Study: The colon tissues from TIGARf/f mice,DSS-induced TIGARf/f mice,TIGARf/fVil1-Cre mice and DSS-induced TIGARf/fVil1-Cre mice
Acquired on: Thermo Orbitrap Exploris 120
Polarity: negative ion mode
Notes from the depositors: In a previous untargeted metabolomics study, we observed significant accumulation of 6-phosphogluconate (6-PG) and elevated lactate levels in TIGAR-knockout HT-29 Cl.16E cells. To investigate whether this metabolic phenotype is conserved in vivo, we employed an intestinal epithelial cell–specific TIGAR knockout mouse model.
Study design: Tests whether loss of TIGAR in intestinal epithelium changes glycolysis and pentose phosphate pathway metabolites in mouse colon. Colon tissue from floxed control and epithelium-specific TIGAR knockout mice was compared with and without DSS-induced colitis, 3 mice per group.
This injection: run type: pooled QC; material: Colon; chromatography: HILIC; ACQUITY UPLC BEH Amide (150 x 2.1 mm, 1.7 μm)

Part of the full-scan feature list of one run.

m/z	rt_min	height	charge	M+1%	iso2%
341.1790	1.24	9.6e4	-	-	-
355.3213	1.24	8.6e4	-	-	-
164.0353	1.24	3.3e4	-	-	-
367.3212	1.24	2.3e4	-	-	-
341.3055	1.25	2.1e5	1	20	-
247.1704	1.25	1.2e5	-	-	-
168.0303	1.25	7.8e4	-	-	-
188.0352	1.25	4.2e4	-	-	-
177.9815	1.25	3.4e4	-	-	-
252.0068	1.25	3.0e4	-	-	-
279.1579	1.26	1.3e5	-	-	-
208.9876	1.26	8.2e4	-	-	-
227.0310	1.26	7.6e4	-	-	-
353.1991	1.26	6.9e4	-	-	-
221.0491	1.26	5.3e4	-	-	-
199.9018	1.26	4.2e4	-	-	-
156.9909	1.26	2.7e4	-	-	-
295.1304	1.26	2.6e4	-	-	-
195.0411	1.26	2.0e4	-	-	-
207.0121	1.27	2.3e5	-	-	-
211.1704	1.27	2.2e5	1	16	-
299.1326	1.27	1.8e5	-	-	-
397.2563	1.27	6.7e4	-	-	-
266.9152	1.27	4.1e4	-	-	-
291.1958	1.27	4.0e4	-	-	-
204.0670	1.27	2.2e4	-	-	-
280.9321	1.27	2.1e4	-	-	-
189.8614	1.27	2.1e4	-	-	-
180.0305	1.28	2.3e5	-	-	-
340.2020	1.28	1.8e5	-	-	-
210.9499	1.28	1.3e5	-	-	-
217.0615	1.28	1.1e5	-	-	-
327.1630	1.28	8.5e4	-	-	-
171.0564	1.28	7.5e4	-	-	-
327.2906	1.28	6.9e4	-	-	-
278.1397	1.28	5.0e4	-	-	-
266.1401	1.28	4.3e4	-	-	-
278.9330	1.28	3.1e4	-	-	-
321.2080	1.28	3.0e4	-	-	-
231.0774	1.28	2.8e4	-	-	-
208.0970	1.28	2.4e4	-	-	-
175.9624	1.28	2.3e4	-	-	-
227.0938	1.29	2.1e5	1	15	-
387.0256	1.29	1.3e5	-	-	-
301.1293	1.29	8.8e4	-	-	-
176.0465	1.29	6.3e4	-	-	-
219.8753	1.29	5.7e4	-	-	-
203.9991	1.29	3.0e4	-	-	-
222.8742	1.29	2.6e4	-	-	-
216.7806	1.29	2.6e4	-	-	-
178.0510	1.30	1.8e5	-	-	-
247.8923	1.30	1.7e5	-	-	-
301.2173	1.30	1.6e5	-	-	-
267.1238	1.30	1.5e5	-	-	-
299.0062	1.30	1.5e5	-	-	-
395.2773	1.30	7.6e4	-	-	-
236.9920	1.30	5.4e4	-	-	-
225.9945	1.30	4.9e4	-	-	-
353.9429	1.30	3.3e4	-	-	-
192.9588	1.30	2.6e4	-	-	-
381.2618	1.31	2.3e5	1	19	-
335.1463	1.31	1.5e5	-	-	-
248.0677	1.31	1.4e5	-	-	-
275.0674	1.31	1.3e5	-	-	-
311.2592	1.31	8.1e4	-	-	-
249.8919	1.31	5.0e4	-	-	-
246.8950	1.31	4.3e4	-	-	-
381.0086	1.31	4.3e4	-	-	-
280.9785	1.31	3.2e4	-	-	-
220.8730	1.31	3.1e4	-	-	-
180.0415	1.31	2.9e4	-	-	-
240.9022	1.31	2.8e4	-	-	-
174.9545	1.31	2.4e4	-	-	-
307.2279	1.32	2.4e5	-	-	-
345.2430	1.32	1.9e5	1	26	-
369.2255	1.32	1.8e5	-	-	-
151.0513	1.32	1.8e5	-	-	-
352.2162	1.32	1.0e5	-	-	-
167.0463	1.32	9.0e4	-	-	-
309.2057	1.32	8.9e4	-	-	-
155.1078	1.32	7.2e4	-	-	-
294.1376	1.32	5.8e4	-	-	-
153.0306	1.32	4.3e4	-	-	-
163.8404	1.32	3.9e4	-	-	-
170.8875	1.32	3.0e4	-	-	-
165.0409	1.32	3.0e4	-	-	-
288.8988	1.32	2.7e4	-	-	-
162.9824	1.32	2.2e4	-	-	-
269.0457	1.33	6.2e4	-	-	-
380.2050	1.33	6.1e4	-	-	-
298.1452	1.33	5.7e4	-	-	-
224.8711	1.33	2.9e4	-	-	-
242.1012	1.34	8.6e4	-	-	-
167.1077	1.34	8.0e4	-	-	-
222.1111	1.34	6.2e4	-	-	-
218.9986	1.34	2.1e4	-	-	-
321.1301	1.35	9.1e4	-	-	-
315.1126	1.35	8.3e4	-	-	-
255.1005	1.35	7.8e4	-	-	-
242.1478	1.35	3.0e4	-	-	-
